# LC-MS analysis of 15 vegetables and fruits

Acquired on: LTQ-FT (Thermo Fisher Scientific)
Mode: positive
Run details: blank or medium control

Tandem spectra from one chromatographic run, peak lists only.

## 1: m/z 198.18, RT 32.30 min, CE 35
68.90|55.66% / 78.90|27.66% / 80.89|43.53% / 82.93|86.62% / 85.89|28.71% / 92.92|45.73% / 94.98|46.29% / 96.77|100.00% / 99.94|38.38% / 106.98|76.76% / 110.98|28.88% / 121.02|42.16% / 128.09|30.00% / 180.02|30.32%

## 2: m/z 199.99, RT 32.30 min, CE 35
97.99|2.10% / 158.88|100.00% / 181.92|5.15%

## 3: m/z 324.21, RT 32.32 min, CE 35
212.08|3.58% / 268.11|100.00%

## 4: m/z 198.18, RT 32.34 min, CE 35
68.86|49.29% / 80.83|43.87% / 82.85|100.00% / 85.91|27.49% / 92.90|33.59% / 94.93|37.28% / 96.78|98.97% / 99.91|41.09% / 106.86|63.13% / 110.99|25.49% / 113.93|36.01% / 121.00|49.10% / 127.97|36.35% / 180.04|26.73%

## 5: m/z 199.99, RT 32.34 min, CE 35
97.95|2.22% / 158.87|100.00% / 181.91|7.44%

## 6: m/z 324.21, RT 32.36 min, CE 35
211.98|3.02% / 268.12|100.00%

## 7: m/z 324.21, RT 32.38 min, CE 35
213.06|2.80% / 268.12|22.79% / 269.14|100.00% / 278.88|2.27% / 280.06|2.63% / 283.65|2.31% / 307.25|3.17% / 308.25|3.78%

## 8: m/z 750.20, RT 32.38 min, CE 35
291.29|14.78% / 704.18|54.64% / 708.89|12.73% / 714.75|46.14% / 731.65|100.00% / 733.10|24.28%

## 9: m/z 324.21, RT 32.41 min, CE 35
213.08|3.47% / 268.10|30.42% / 269.10|100.00% / 307.14|4.94%

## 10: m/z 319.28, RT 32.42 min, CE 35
116.98|14.95% / 138.91|6.93% / 140.57|11.97% / 178.94|100.00% / 198.72|11.38% / 220.97|6.81% / 245.19|6.41% / 256.72|6.96% / 273.10|18.47% / 277.91|11.79% / 283.27|6.71% / 296.46|7.47% / 301.11|30.57% / 319.10|9.99%

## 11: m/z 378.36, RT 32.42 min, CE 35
171.28|2.31% / 193.06|3.44% / 211.30|2.26% / 287.46|2.26% / 307.33|3.53% / 323.22|2.32% / 333.02|100.00% / 333.70|2.09% / 336.86|4.69% / 360.20|13.49% / 361.15|10.85% / 366.22|4.13%

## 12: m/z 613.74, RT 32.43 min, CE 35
305.35|32.76% / 307.36|100.00% / 308.35|23.58% / 373.31|17.02% / 455.13|44.41% / 473.33|22.99% / 517.48|15.89% / 532.89|24.90% / 557.82|29.61% / 567.11|38.99% / 571.90|15.98% / 577.84|17.49% / 582.29|31.67% / 595.77|36.62%

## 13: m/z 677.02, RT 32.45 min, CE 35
221.05|20.14% / 337.84|34.96% / 369.86|20.24% / 460.27|20.20% / 461.51|21.28% / 469.36|21.47% / 580.68|21.70% / 613.11|26.15% / 614.63|22.58% / 640.77|48.51% / 643.89|100.00% / 658.79|94.53% / 662.76|30.10% / 676.64|57.23%

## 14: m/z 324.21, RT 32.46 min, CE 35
268.09|33.01% / 269.13|100.00%

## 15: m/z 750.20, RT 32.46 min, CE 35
299.26|20.40% / 387.27|25.83% / 469.57|100.00% / 493.26|40.72% / 690.90|50.59% / 703.59|25.81% / 713.68|51.46% / 730.08|25.81% / 734.64|33.33%

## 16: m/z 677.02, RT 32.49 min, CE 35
324.25|39.84% / 327.35|11.58% / 425.03|17.31% / 461.91|11.91% / 470.33|9.33% / 616.75|17.53% / 618.00|31.03% / 630.98|54.25% / 635.86|26.20% / 638.74|53.37% / 640.97|100.00% / 658.42|18.74% / 662.24|24.27% / 667.54|29.74%

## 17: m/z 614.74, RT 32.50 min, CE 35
265.13|12.39% / 307.38|100.00% / 308.32|14.90% / 315.51|11.03% / 336.59|11.49% / 397.28|7.93% / 398.12|10.82% / 415.36|17.04% / 429.32|14.97% / 474.38|11.42% / 544.49|11.33% / 567.48|8.42% / 595.12|25.66% / 596.61|36.79%

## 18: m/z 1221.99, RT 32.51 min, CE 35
765.97|8.65% / 778.03|9.79% / 778.93|3.89% / 877.91|13.83% / 878.92|6.19% / 890.04|18.44% / 890.95|9.88% / 970.08|5.03% / 977.92|18.26% / 990.03|43.26% / 990.98|10.49% / 1090.03|100.00% / 1091.09|22.02% / 1221.90|55.57%

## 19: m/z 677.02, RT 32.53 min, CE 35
308.52|21.17% / 369.16|21.88% / 501.07|23.28% / 509.14|15.25% / 537.16|28.52% / 550.95|10.64% / 631.19|21.36% / 647.83|35.16% / 657.04|31.42% / 658.62|100.00% / 659.28|44.29%

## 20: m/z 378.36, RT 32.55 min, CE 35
192.97|2.66% / 256.90|2.50% / 288.92|2.25% / 306.39|2.45% / 307.35|4.18% / 314.97|4.03% / 333.10|100.00% / 336.96|4.30% / 347.18|2.15% / 360.11|7.92% / 361.01|15.53% / 369.14|2.66%

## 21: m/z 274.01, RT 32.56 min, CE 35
120.95|22.97% / 134.98|22.64% / 147.07|16.82% / 149.00|27.12% / 163.12|35.28% / 164.11|28.12% / 177.02|32.96% / 189.12|25.34% / 190.89|33.33% / 203.16|17.57% / 232.74|49.37% / 245.91|32.96% / 255.43|100.00% / 256.27|35.06%

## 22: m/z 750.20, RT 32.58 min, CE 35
573.36|35.28% / 598.62|18.99% / 657.69|31.40% / 688.09|14.07% / 703.44|100.00% / 706.84|83.59% / 708.67|48.05% / 732.36|44.07% / 749.87|15.26%

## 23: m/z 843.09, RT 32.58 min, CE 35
583.29|5.65% / 719.66|16.42% / 815.00|8.01% / 824.45|16.66% / 826.14|23.25% / 831.56|100.00%

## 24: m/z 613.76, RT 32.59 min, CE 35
176.63|14.48% / 306.38|32.18% / 307.46|100.00% / 415.33|41.09% / 422.28|17.93% / 428.76|82.18% / 455.10|43.73% / 473.49|11.71% / 509.48|21.83% / 567.72|25.44% / 569.63|12.78% / 585.45|14.50% / 595.81|93.02% / 613.88|25.44%

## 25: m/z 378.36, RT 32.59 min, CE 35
193.18|4.16% / 226.79|3.17% / 256.87|2.23% / 288.91|4.90% / 297.20|2.15% / 300.83|2.69% / 333.06|100.00% / 336.76|9.70% / 360.19|6.99% / 361.17|11.63% / 369.16|2.46% / 378.71|2.96%

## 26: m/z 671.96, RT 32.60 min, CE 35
265.93|16.08% / 353.13|8.21% / 451.48|26.66% / 455.02|100.00% / 469.18|11.61% / 566.98|27.93% / 576.63|16.05% / 630.93|31.98% / 653.08|36.79% / 655.44|52.39% / 656.16|14.65%

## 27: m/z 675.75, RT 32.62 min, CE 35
287.52|32.37% / 314.30|92.87% / 404.91|51.71% / 423.15|24.69% / 558.29|62.11% / 619.41|30.32% / 621.56|58.94% / 629.22|100.00% / 640.06|48.32% / 652.45|71.78% / 658.01|14.83% / 675.55|84.52%

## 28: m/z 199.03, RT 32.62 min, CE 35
68.76|84.38% / 80.93|47.49% / 82.90|100.00% / 92.85|44.17% / 94.42|38.87% / 95.04|56.40% / 96.87|97.31% / 99.96|31.79% / 106.92|39.97% / 110.95|98.78% / 120.98|45.02% / 157.98|81.49% / 180.54|29.88% / 181.15|46.44%

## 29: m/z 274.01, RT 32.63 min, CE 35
134.93|35.18% / 149.01|57.18% / 161.16|21.13% / 163.10|29.17% / 175.14|25.42% / 177.09|57.76% / 199.20|24.29% / 202.96|31.40% / 204.09|22.99% / 217.17|37.74% / 218.06|25.81% / 233.05|61.72% / 255.29|100.00% / 256.15|90.58%

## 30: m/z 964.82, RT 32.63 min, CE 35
537.30|48.10% / 874.48|100.00%

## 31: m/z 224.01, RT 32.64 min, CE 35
106.90|4.64% / 179.60|2.87% / 182.81|100.00% / 183.63|2.86% / 200.95|10.75% / 205.96|9.79% / 207.05|13.66% / 208.03|20.13%

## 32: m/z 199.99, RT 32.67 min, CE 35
158.81|100.00% / 181.91|7.14%

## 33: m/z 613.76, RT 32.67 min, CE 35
176.80|9.33% / 281.46|26.27% / 306.30|16.91% / 307.43|100.00% / 316.33|41.89% / 331.03|10.70% / 370.77|7.51% / 397.29|11.70% / 415.30|21.89% / 473.17|8.89% / 509.29|25.90% / 567.53|13.07% / 596.38|9.30% / 613.60|18.29%

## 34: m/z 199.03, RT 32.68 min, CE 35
68.89|26.76% / 79.01|31.62% / 80.93|36.52% / 82.90|62.65% / 92.97|29.22% / 94.90|62.55% / 96.95|85.79% / 99.98|35.06% / 106.95|52.39% / 110.99|68.41% / 120.97|46.39% / 128.04|35.11% / 157.81|100.00% / 181.01|78.66%

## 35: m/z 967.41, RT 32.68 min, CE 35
684.63|65.62% / 712.39|11.66% / 856.63|40.23% / 920.68|100.00% / 950.04|61.57% / 967.07|72.12%

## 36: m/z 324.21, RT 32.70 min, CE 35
212.06|3.25% / 268.11|100.00%

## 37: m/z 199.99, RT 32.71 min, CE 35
157.76|2.77% / 158.88|100.00% / 181.96|5.11%

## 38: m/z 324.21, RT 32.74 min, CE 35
211.96|4.25% / 268.12|100.00%

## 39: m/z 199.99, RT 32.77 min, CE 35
83.86|2.37% / 158.85|100.00% / 182.06|3.59%

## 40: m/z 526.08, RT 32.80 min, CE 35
175.07|49.44% / 177.02|63.57% / 243.13|65.38% / 264.89|62.26% / 283.17|80.13% / 327.20|91.50% / 345.30|100.00% / 366.98|83.59% / 385.18|48.63% / 441.16|79.54% / 474.27|94.34% / 484.64|86.52% / 516.82|40.38% / 525.80|84.03%

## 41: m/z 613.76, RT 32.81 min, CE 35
257.98|11.14% / 306.38|60.11% / 307.53|100.00% / 308.53|30.79% / 415.24|54.49% / 524.60|12.27% / 536.71|48.73% / 543.11|10.46% / 568.87|53.12% / 569.54|41.43% / 576.42|50.63% / 577.13|56.88% / 592.62|15.64% / 596.95|89.50%

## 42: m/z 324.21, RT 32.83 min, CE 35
268.08|29.17% / 269.12|100.00% / 307.16|3.93% / 308.18|2.97%

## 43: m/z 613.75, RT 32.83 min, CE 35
177.03|12.95% / 305.31|23.84% / 306.25|30.00% / 307.28|100.00% / 309.26|12.68% / 349.39|32.67% / 363.20|20.89% / 397.34|28.59% / 455.38|22.91% / 501.80|11.82% / 510.04|13.68% / 584.22|17.83% / 593.18|11.85% / 596.47|13.50%

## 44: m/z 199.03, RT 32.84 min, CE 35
68.84|32.84% / 80.88|31.32% / 82.81|100.00% / 92.85|34.40% / 94.94|31.79% / 96.94|65.92% / 99.87|29.59% / 106.94|43.07% / 110.98|79.00% / 113.94|27.10% / 120.96|33.01% / 127.97|26.61% / 157.98|63.67% / 180.89|45.80%

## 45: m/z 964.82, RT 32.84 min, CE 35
685.44|18.87% / 932.47|74.27% / 947.48|100.00%

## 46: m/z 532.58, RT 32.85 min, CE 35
282.39|100.00% / 426.34|4.82% / 442.20|9.55% / 445.19|5.86% / 485.85|15.66% / 486.81|7.53% / 496.82|5.56% / 503.28|6.82% / 513.95|9.28% / 515.01|17.92% / 515.72|28.03% / 518.96|5.60% / 523.57|22.53% / 532.89|9.91%

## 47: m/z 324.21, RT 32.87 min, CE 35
213.11|4.21% / 268.14|41.89% / 269.19|100.00% / 306.96|3.75% / 308.34|3.69%

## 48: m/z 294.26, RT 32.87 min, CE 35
173.08|3.88% / 230.97|3.91% / 249.01|100.00% / 250.13|2.47% / 251.86|2.48% / 252.74|2.06% / 253.88|2.66% / 275.83|7.02% / 276.85|2.97%

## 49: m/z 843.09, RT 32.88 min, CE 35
389.51|23.38% / 797.97|100.00% / 799.03|75.00% / 812.94|76.03% / 824.76|68.51%

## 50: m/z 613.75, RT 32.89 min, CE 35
177.26|28.08% / 305.14|8.93% / 307.17|80.27% / 309.35|70.07% / 313.16|18.46% / 349.44|11.51% / 353.23|15.33% / 404.76|10.69% / 455.16|31.52% / 485.73|10.89% / 565.10|100.00% / 567.86|18.47% / 584.75|26.76% / 595.95|11.89%

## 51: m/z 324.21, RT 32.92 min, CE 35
212.95|2.58% / 268.11|27.98% / 269.13|100.00% / 307.18|5.44%

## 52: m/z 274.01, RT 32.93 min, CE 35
92.94|20.74% / 149.03|100.00% / 163.09|49.44% / 164.05|16.26% / 176.70|18.90% / 177.32|21.57% / 199.27|16.55% / 200.03|22.16% / 217.37|27.15% / 227.91|16.71% / 232.05|19.65% / 232.98|20.37% / 255.40|54.39% / 256.03|60.40%

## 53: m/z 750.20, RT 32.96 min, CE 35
451.48|46.06% / 531.54|21.87% / 690.71|21.79% / 704.33|52.60% / 704.98|33.56% / 714.25|33.28% / 714.96|100.00% / 715.81|42.28% / 732.68|90.61% / 750.53|93.88%

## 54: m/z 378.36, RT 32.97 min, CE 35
193.02|5.05% / 198.55|4.26% / 236.99|7.31% / 256.94|4.61% / 271.15|4.03% / 289.19|3.60% / 297.06|6.98% / 307.32|4.33% / 314.82|5.56% / 332.51|27.12% / 333.17|100.00% / 336.99|11.83% / 360.02|3.49% / 361.05|16.39%

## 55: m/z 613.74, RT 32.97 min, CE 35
188.00|16.17% / 306.23|37.52% / 307.39|98.39% / 353.06|20.26% / 415.25|17.97% / 454.51|27.22% / 473.16|40.70% / 485.40|15.31% / 555.23|22.92% / 566.94|52.64% / 568.19|26.66% / 572.09|16.83% / 572.97|36.94% / 585.97|100.00%

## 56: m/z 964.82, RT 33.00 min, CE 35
683.65|33.96% / 830.60|47.41% / 907.53|100.00% / 916.66|90.62%

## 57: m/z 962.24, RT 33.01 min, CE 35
741.98|100.00%

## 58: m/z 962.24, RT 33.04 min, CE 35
313.24|24.16% / 450.47|92.63% / 581.28|41.11% / 682.02|13.15% / 917.01|29.05% / 943.35|100.00% / 944.62|68.21%

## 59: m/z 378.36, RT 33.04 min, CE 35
193.01|4.21% / 233.17|2.26% / 256.57|3.08% / 288.98|4.37% / 297.14|3.92% / 307.16|2.50% / 333.08|100.00% / 337.24|4.47% / 360.01|5.97% / 361.06|18.52% / 363.79|2.24% / 378.21|2.90%

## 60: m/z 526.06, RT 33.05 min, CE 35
176.97|25.17% / 221.05|23.69% / 243.22|19.30% / 309.18|45.19% / 327.29|43.97% / 340.81|15.15% / 367.21|49.58% / 385.11|62.16% / 479.48|19.09% / 497.70|16.83% / 504.88|20.91% / 507.83|27.22% / 509.15|100.00% / 516.73|33.42%

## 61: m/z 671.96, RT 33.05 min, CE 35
351.07|32.45% / 370.87|64.31% / 395.14|37.74% / 513.12|64.21% / 554.90|41.43% / 567.05|24.08% / 590.76|62.35% / 625.66|23.32% / 633.85|61.52% / 642.44|89.06% / 650.90|100.00% / 653.64|49.37% / 654.41|74.41% / 671.70|36.87%

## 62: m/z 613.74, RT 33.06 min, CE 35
307.23|95.65% / 308.09|27.25% / 396.79|67.38% / 455.09|21.09% / 500.25|17.69% / 543.30|48.61% / 550.34|41.48% / 552.81|43.58% / 567.58|59.81% / 569.30|98.19% / 573.04|23.58% / 595.27|100.00% / 596.24|25.22% / 605.94|83.50%

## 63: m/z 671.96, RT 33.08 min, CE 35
249.07|72.90% / 264.90|38.50% / 281.22|58.40% / 307.06|46.31% / 354.98|82.03% / 415.19|46.39% / 455.08|63.28% / 523.28|100.00% / 566.65|64.89% / 610.12|41.58% / 626.07|87.99% / 629.90|51.07% / 653.59|48.32% / 655.26|54.25%

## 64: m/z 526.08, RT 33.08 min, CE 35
176.93|24.73% / 292.65|11.70% / 327.17|35.64% / 334.37|23.84% / 341.22|25.68% / 385.79|33.69% / 413.91|19.60% / 479.91|46.04% / 481.64|29.71% / 484.73|15.45% / 506.49|16.02% / 507.53|34.20% / 508.80|100.00% / 526.41|11.38%

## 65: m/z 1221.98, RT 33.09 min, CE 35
633.96|6.88% / 666.04|6.97% / 777.59|5.58% / 778.29|14.53% / 865.74|6.48% / 878.12|24.69% / 889.96|10.24% / 977.99|31.03% / 989.93|49.54% / 990.92|6.49% / 1070.03|8.51% / 1089.85|100.00% / 1091.06|10.43% / 1221.91|85.01%

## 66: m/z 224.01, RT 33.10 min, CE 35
137.06|2.07% / 139.00|2.41% / 140.15|2.96% / 164.97|4.27% / 178.04|5.09% / 182.81|100.00% / 193.00|2.35% / 195.58|3.70% / 200.86|10.63% / 206.12|13.48% / 207.05|13.90% / 207.99|15.52% / 209.16|2.35% / 210.74|2.86%

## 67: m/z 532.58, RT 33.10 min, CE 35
282.27|100.00% / 282.98|34.38% / 307.97|10.50% / 310.42|5.79% / 429.39|6.09% / 433.19|5.07% / 485.87|7.48% / 487.14|20.37% / 490.02|7.04% / 490.78|19.20% / 493.98|6.77% / 497.01|7.31% / 514.51|7.24% / 532.79|8.54%

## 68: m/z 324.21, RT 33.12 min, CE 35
212.08|3.75% / 268.07|100.00%

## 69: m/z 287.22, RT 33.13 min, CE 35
144.84|12.26% / 148.88|15.32% / 161.13|23.23% / 177.02|19.17% / 199.05|33.42% / 217.06|14.34% / 222.97|22.61% / 225.00|14.61% / 228.98|12.04% / 231.14|23.41% / 245.88|13.85% / 259.30|31.30% / 269.24|100.00% / 270.30|14.16%

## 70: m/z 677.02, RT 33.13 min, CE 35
310.52|26.42% / 393.47|24.34% / 425.40|22.17% / 470.92|15.99% / 475.38|11.41% / 506.26|41.58% / 543.79|29.86% / 605.75|19.15% / 615.84|12.18% / 616.81|33.33% / 648.02|30.96% / 658.48|100.00% / 659.43|70.31% / 676.88|45.63%

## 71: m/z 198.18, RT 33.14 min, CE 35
68.91|49.12% / 71.92|23.95% / 78.81|37.94% / 80.92|52.59% / 82.89|100.00% / 92.99|34.86% / 94.93|46.22% / 96.96|97.51% / 99.98|45.56% / 106.91|69.34% / 110.96|33.20% / 113.99|36.84% / 121.00|59.23% / 180.11|30.49%

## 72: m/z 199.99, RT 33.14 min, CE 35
111.79|2.96% / 121.98|2.72% / 158.87|100.00% / 181.88|6.16%

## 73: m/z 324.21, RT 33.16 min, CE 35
212.11|3.26% / 268.10|100.00%

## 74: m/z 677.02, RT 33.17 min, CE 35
217.46|52.29% / 350.29|20.06% / 353.96|31.32% / 479.59|45.21% / 605.19|26.37% / 621.14|18.88% / 629.54|26.03% / 630.81|23.54% / 632.91|35.52% / 640.32|25.37% / 641.51|24.80% / 649.62|51.51% / 658.87|26.34% / 677.08|100.00%

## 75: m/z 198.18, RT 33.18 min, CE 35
68.88|48.10% / 78.90|22.28% / 80.93|38.70% / 82.92|95.51% / 92.96|41.63% / 94.96|46.31% / 96.81|100.00% / 99.86|48.00% / 106.94|62.74% / 110.81|46.04% / 113.98|21.29% / 121.01|44.34% / 124.98|21.22% / 128.02|21.17%

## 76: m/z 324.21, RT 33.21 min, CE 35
212.00|3.53% / 268.12|100.00%

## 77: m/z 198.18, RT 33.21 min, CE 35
68.79|54.25% / 78.91|30.27% / 80.91|51.12% / 82.93|100.00% / 85.87|21.81% / 92.94|33.76% / 94.90|37.35% / 96.89|87.11% / 99.89|42.24% / 106.99|45.56% / 111.05|23.58% / 113.97|41.02% / 121.00|43.41% / 180.08|28.83%

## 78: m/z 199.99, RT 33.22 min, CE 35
97.23|2.06% / 97.99|2.15% / 158.87|100.00% / 182.01|6.40%

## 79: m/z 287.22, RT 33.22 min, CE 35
118.93|14.55% / 148.90|18.71% / 163.00|22.64% / 189.21|15.16% / 199.12|26.71% / 202.92|20.89% / 213.14|22.57% / 223.02|18.15% / 229.09|29.57% / 231.11|17.47% / 241.16|13.29% / 242.90|18.24% / 245.91|20.35% / 269.22|100.00%

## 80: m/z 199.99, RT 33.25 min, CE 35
82.99|2.46% / 111.99|2.12% / 158.86|100.00% / 182.04|6.15%

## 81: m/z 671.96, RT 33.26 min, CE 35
255.45|21.73% / 264.97|76.17% / 276.64|24.04% / 306.80|22.89% / 440.05|44.04% / 455.22|82.37% / 513.01|33.64% / 556.17|19.43% / 610.63|100.00% / 630.39|44.34% / 635.77|24.43% / 651.96|38.26% / 653.72|56.93% / 661.71|58.69%

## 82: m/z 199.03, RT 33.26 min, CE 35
68.91|41.82% / 80.88|38.40% / 82.85|100.00% / 92.98|31.59% / 94.95|41.87% / 96.97|61.43% / 99.81|31.30% / 106.92|27.64% / 110.99|83.98% / 120.94|34.57% / 134.87|24.18% / 157.74|81.93% / 163.06|26.39% / 181.04|42.04%

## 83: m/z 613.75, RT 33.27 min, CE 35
305.45|32.18% / 306.23|67.24% / 307.42|100.00% / 322.14|26.44% / 324.00|31.37% / 349.61|32.67% / 355.22|71.68% / 357.17|39.94% / 359.14|30.52% / 397.20|81.35% / 418.24|64.16% / 473.31|41.02% / 578.45|26.73% / 595.09|54.88%

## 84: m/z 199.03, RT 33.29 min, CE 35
68.81|28.59% / 80.93|27.51% / 82.87|46.66% / 92.91|22.01% / 94.86|19.98% / 96.91|70.65% / 99.86|40.55% / 106.96|30.96% / 110.87|85.74% / 113.83|25.02% / 121.02|28.71% / 125.02|17.10% / 157.81|100.00% / 181.14|26.25%

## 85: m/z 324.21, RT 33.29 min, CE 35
213.11|2.70% / 268.10|27.27% / 269.23|100.00% / 307.05|4.51%

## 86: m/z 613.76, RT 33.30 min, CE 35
220.99|24.87% / 305.07|25.56% / 307.07|93.02% / 308.47|22.78% / 349.33|59.42% / 371.23|25.29% / 455.20|38.45% / 456.93|20.47% / 473.08|48.51% / 524.24|24.99% / 571.45|21.31% / 578.10|21.11% / 595.52|75.88% / 613.47|100.00%

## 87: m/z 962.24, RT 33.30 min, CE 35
309.42|58.30% / 695.41|14.15% / 915.87|96.73% / 916.59|100.00% / 934.28|29.05% / 944.04|42.04%

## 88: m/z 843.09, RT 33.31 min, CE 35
312.93|19.54% / 564.81|19.98% / 761.15|37.26% / 780.41|41.89% / 782.56|20.85% / 796.73|100.00% / 800.90|38.11% / 824.36|98.34% / 825.32|60.60%

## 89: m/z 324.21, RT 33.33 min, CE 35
212.18|2.25% / 268.15|26.49% / 269.11|100.00% / 307.03|7.00% / 308.23|2.19%

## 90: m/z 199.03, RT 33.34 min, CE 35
68.94|29.32% / 78.86|28.47% / 80.90|42.19% / 82.93|61.33% / 92.87|29.49% / 94.85|42.26% / 96.87|59.77% / 99.96|23.49% / 106.87|44.85% / 110.99|93.41% / 120.99|40.33% / 157.18|23.40% / 157.90|100.00% / 181.10|52.59%

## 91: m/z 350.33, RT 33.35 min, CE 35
165.13|44.09% / 209.09|21.26% / 239.39|10.97% / 268.80|12.92% / 270.15|12.96% / 287.24|31.71% / 304.60|61.47% / 305.29|72.66% / 309.02|22.78% / 314.43|29.22% / 321.78|13.42% / 327.57|12.49% / 332.05|81.54% / 333.17|100.00%
